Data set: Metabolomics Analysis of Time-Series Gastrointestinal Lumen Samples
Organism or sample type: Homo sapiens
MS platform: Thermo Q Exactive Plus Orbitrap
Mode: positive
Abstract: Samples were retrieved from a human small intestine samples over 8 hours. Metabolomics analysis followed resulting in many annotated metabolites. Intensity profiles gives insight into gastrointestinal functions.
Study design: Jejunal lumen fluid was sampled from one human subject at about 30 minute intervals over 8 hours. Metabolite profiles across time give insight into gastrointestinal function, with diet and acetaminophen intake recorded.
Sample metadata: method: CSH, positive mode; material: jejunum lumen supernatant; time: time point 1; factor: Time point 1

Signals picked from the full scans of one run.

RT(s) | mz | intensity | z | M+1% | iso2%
357 | 140.069 | 1.1e5 | - | - | -
357 | 378.299 | 1.0e5 | - | - | -
357 | 626.351 | 1.0e5 | - | - | -
357 | 312.255 | 8.3e4 | - | - | -
358 | 158.035 | 1.4e5 | - | - | -
358 | 540.537 | 8.2e4 | - | - | -
358 | 214.116 | 1.4e5 | - | - | -
359 | 540.891 | 2.8e5 | - | - | -
359 | 488.874 | 2.3e5 | - | - | -
359 | 196.181 | 1.8e5 | - | - | -
359 | 227.956 | 8.2e4 | - | - | -
359 | 356.911 | 3.2e5 | - | - | -
359 | 366.374 | 1.3e5 | - | - | -
359 | 449.155 | 7.8e4 | - | - | -
360 | 214.068 | 2.1e5 | - | - | -
360 | 239.226 | 1.9e5 | - | - | -
360 | 534.874 | 1.6e5 | - | - | -
360 | 291.244 | 1.0e5 | - | - | -
360 | 122.097 | 9.0e4 | - | - | -
360 | 186.186 | 9.0e4 | - | - | -
360 | 341.318 | 1.5e5 | - | - | -
360 | 237.077 | 1.3e5 | - | - | -
360 | 198.958 | 1.1e5 | - | - | -
360 | 215.106 | 1.0e5 | - | - | -
361 | 210.059 | 1.2e5 | - | - | -
361 | 199.183 | 1.2e5 | - | - | -
361 | 232.115 | 8.0e4 | - | - | -
362 | 214.071 | 3.4e5 | - | - | -
363 | 739.555 | 3.0e5 | - | - | -
363 | 663.153 | 4.7e5 | 1 | 36 | -
363 | 166.363 | 2.3e5 | - | - | -
363 | 304.175 | 2.1e5 | - | - | -
363 | 149.435 | 2.1e5 | - | - | -
363 | 170.619 | 1.4e5 | - | - | -
364 | 170.373 | 4.0e5 | - | - | -
364 | 1363.859 | 3.9e5 | - | - | -
364 | 177.381 | 3.5e5 | - | - | -
364 | 752.528 | 2.4e5 | - | - | -
364 | 680.812 | 2.3e5 | - | - | -
364 | 858.617 | 2.1e5 | - | - | -
364 | 152.326 | 1.9e5 | - | - | -
364 | 335.978 | 1.2e5 | - | - | -
364 | 138.132 | 1.1e5 | - | - | -
364 | 159.027 | 1.7e5 | - | - | -
365 | 191.397 | 5.1e5 | - | - | -
365 | 153.070 | 4.8e5 | - | - | -
365 | 743.396 | 4.3e5 | - | - | -
365 | 177.376 | 4.1e5 | - | - | -
365 | 684.495 | 4.1e5 | - | - | -
365 | 860.635 | 3.9e5 | - | - | -
365 | 1416.019 | 3.8e5 | - | - | -
365 | 633.409 | 3.7e5 | - | - | -
365 | 1356.948 | 3.3e5 | - | - | -
365 | 764.964 | 2.4e5 | - | - | -
365 | 149.763 | 2.1e5 | - | - | -
365 | 166.366 | 1.6e5 | - | - | -
366 | 214.110 | 2.7e5 | - | - | -
366 | 639.642 | 2.5e5 | - | - | -
366 | 1364.866 | 2.9e5 | - | - | -
367 | 297.263 | 1.2e5 | - | - | -
368 | 414.870 | 1.2e5 | - | - | -
368 | 692.837 | 1.0e5 | - | - | -
369 | 230.141 | 9.3e4 | - | - | -
369 | 128.954 | 1.1e5 | - | - | -
369 | 246.244 | 8.7e4 | - | - | -
369 | 548.506 | 1.5e5 | - | - | -
369 | 130.162 | 1.3e5 | - | - | -
369 | 436.329 | 1.2e5 | - | - | -
369 | 354.896 | 1.1e5 | - | - | -
369 | 141.139 | 1.0e5 | - | - | -
369 | 478.845 | 1.0e5 | - | - | -
369 | 490.872 | 9.2e4 | - | - | -
370 | 520.474 | 3.1e5 | 1 | 30 | -
370 | 608.879 | 2.0e5 | - | - | -
370 | 196.160 | 1.7e5 | - | - | -
370 | 196.162 | 1.4e5 | - | - | -
370 | 138.092 | 1.1e5 | - | - | -
370 | 284.911 | 1.0e5 | - | - | -
370 | 352.247 | 1.0e5 | - | - | -
370 | 525.430 | 9.5e4 | - | - | -
370 | 492.886 | 7.2e4 | - | - | -
370 | 352.899 | 2.9e5 | - | - | -
370 | 530.862 | 1.4e5 | - | - | -
370 | 541.404 | 1.3e5 | - | - | -
370 | 215.106 | 1.0e5 | - | - | -
370 | 243.942 | 9.1e4 | - | - | -
370 | 199.181 | 8.7e4 | - | - | -
370 | 256.047 | 7.5e4 | - | - | -
371 | 196.220 | 1.1e5 | - | - | -
371 | 233.122 | 8.6e4 | - | - | -
371 | 142.997 | 2.5e5 | - | - | -
371 | 804.549 | 1.9e5 | - | - | -
371 | 196.180 | 1.6e5 | - | - | -
371 | 220.052 | 1.5e5 | - | - | -
371 | 198.236 | 8.8e4 | - | - | -
371 | 537.397 | 8.3e4 | - | - | -
371 | 158.064 | 7.5e4 | - | - | -
372 | 153.139 | 1.6e5 | - | - | -
372 | 378.299 | 8.7e4 | - | - | -
372 | 217.106 | 1.9e5 | - | - | -
372 | 180.160 | 1.4e5 | - | - | -
372 | 196.119 | 9.8e4 | - | - | -
372 | 592.833 | 9.8e4 | - | - | -
373 | 472.904 | 3.2e5 | - | - | -
373 | 424.898 | 1.7e5 | - | - | -
373 | 173.079 | 1.7e5 | - | - | -
373 | 211.194 | 1.4e5 | - | - | -
373 | 602.862 | 1.2e5 | - | - | -
373 | 626.351 | 9.2e4 | - | - | -
373 | 227.207 | 8.8e4 | - | - | -
373 | 360.325 | 8.8e4 | - | - | -
373 | 187.127 | 8.3e4 | - | - | -
373 | 540.891 | 2.9e5 | - | - | -
373 | 258.151 | 1.7e5 | - | - | -
373 | 156.139 | 7.9e4 | - | - | -
374 | 498.903 | 1.3e5 | - | - | -
375 | 178.123 | 1.3e5 | - | - | -
375 | 412.855 | 7.6e4 | - | - | -
375 | 239.226 | 1.9e5 | - | - | -
375 | 278.894 | 1.6e5 | - | - | -
375 | 158.035 | 1.3e5 | - | - | -
375 | 158.020 | 1.1e5 | - | - | -
375 | 157.990 | 8.6e4 | - | - | -
375 | 166.098 | 8.4e4 | - | - | -
375 | 214.113 | 2.7e5 | - | - | -
375 | 466.887 | 1.5e5 | - | - | -
375 | 534.875 | 1.4e5 | - | - | -
375 | 213.229 | 1.4e5 | - | - | -
375 | 462.875 | 9.8e4 | - | - | -
375 | 157.084 | 9.7e4 | - | - | -
375 | 304.262 | 9.6e4 | - | - | -
376 | 422.884 | 1.3e5 | - | - | -
376 | 214.117 | 1.2e5 | - | - | -
376 | 488.874 | 2.4e5 | - | - | -
376 | 196.160 | 1.5e5 | - | - | -
376 | 346.882 | 1.5e5 | - | - | -
376 | 214.057 | 1.2e5 | - | - | -
377 | 676.867 | 9.2e4 | - | - | -
377 | 238.069 | 7.4e4 | - | - | -
377 | 568.568 | 3.9e5 | - | - | -
377 | 563.467 | 1.5e5 | 1 | 23 | -
377 | 598.850 | 1.3e5 | - | - | -
377 | 626.351 | 1.1e5 | - | - | -
377 | 233.123 | 8.5e4 | - | - | -
378 | 556.862 | 9.7e4 | - | - | -
378 | 215.036 | 9.1e4 | - | - | -
378 | 183.195 | 8.5e4 | - | - | -
378 | 142.160 | 1.1e5 | - | - | -
378 | 456.858 | 9.8e4 | - | - | -
378 | 198.958 | 8.0e4 | - | - | -
379 | 214.144 | 4.1e5 | - | - | -
379 | 420.886 | 3.7e5 | - | - | -
379 | 252.047 | 1.8e5 | - | - | -
379 | 302.142 | 1.1e5 | - | - | -
379 | 398.899 | 1.5e5 | - | - | -
379 | 546.833 | 8.3e4 | - | - | -
380 | 200.193 | 1.6e5 | - | - | -
380 | 569.572 | 1.9e5 | - | - | -
380 | 686.442 | 1.5e5 | - | - | -
380 | 766.584 | 8.8e4 | - | - | -
380 | 198.177 | 2.8e5 | - | - | -
380 | 334.237 | 1.2e5 | - | - | -
380 | 196.221 | 1.2e5 | - | - | -
380 | 297.263 | 1.1e5 | - | - | -
380 | 564.501 | 8.2e4 | - | - | -
380 | 312.255 | 8.0e4 | - | - | -
380 | 665.463 | 7.8e4 | - | - | -
381 | 336.252 | 2.5e5 | - | - | -
381 | 294.244 | 1.4e5 | - | - | -
381 | 359.328 | 1.2e5 | - | - | -
381 | 178.134 | 1.2e5 | - | - | -
382 | 167.155 | 1.2e5 | - | - | -
382 | 416.375 | 1.1e5 | - | - | -
382 | 122.097 | 9.4e4 | - | - | -
382 | 268.228 | 8.3e4 | - | - | -
382 | 449.339 | 3.3e5 | - | - | -
382 | 214.113 | 1.9e5 | - | - | -
382 | 350.255 | 1.7e5 | - | - | -
382 | 150.027 | 1.6e5 | - | - | -
382 | 383.365 | 1.3e5 | - | - | -
382 | 281.268 | 1.2e5 | - | - | -
382 | 399.396 | 9.2e4 | - | - | -
383 | 832.509 | 3.4e5 | 1 | 44 | -
383 | 900.497 | 2.4e5 | 1 | 53 | -
383 | 343.333 | 1.9e5 | - | - | -
383 | 968.485 | 1.5e5 | 1 | 58 | -
383 | 130.162 | 1.4e5 | - | - | -
383 | 579.537 | 1.3e5 | 1 | 35 | -
383 | 341.318 | 1.5e5 | - | - | -
383 | 422.328 | 1.2e5 | - | - | -
384 | 236.168 | 2.0e5 | - | - | -
384 | 198.237 | 8.7e4 | - | - | -
384 | 366.374 | 1.2e5 | - | - | -
384 | 214.121 | 1.2e5 | - | - | -
384 | 822.480 | 1.2e5 | - | - | -
384 | 450.343 | 9.4e4 | - | - | -
385 | 214.030 | 4.7e5 | - | - | -
385 | 142.997 | 2.9e5 | - | - | -
385 | 196.181 | 1.9e5 | - | - | -
385 | 215.106 | 1.2e5 | - | - | -
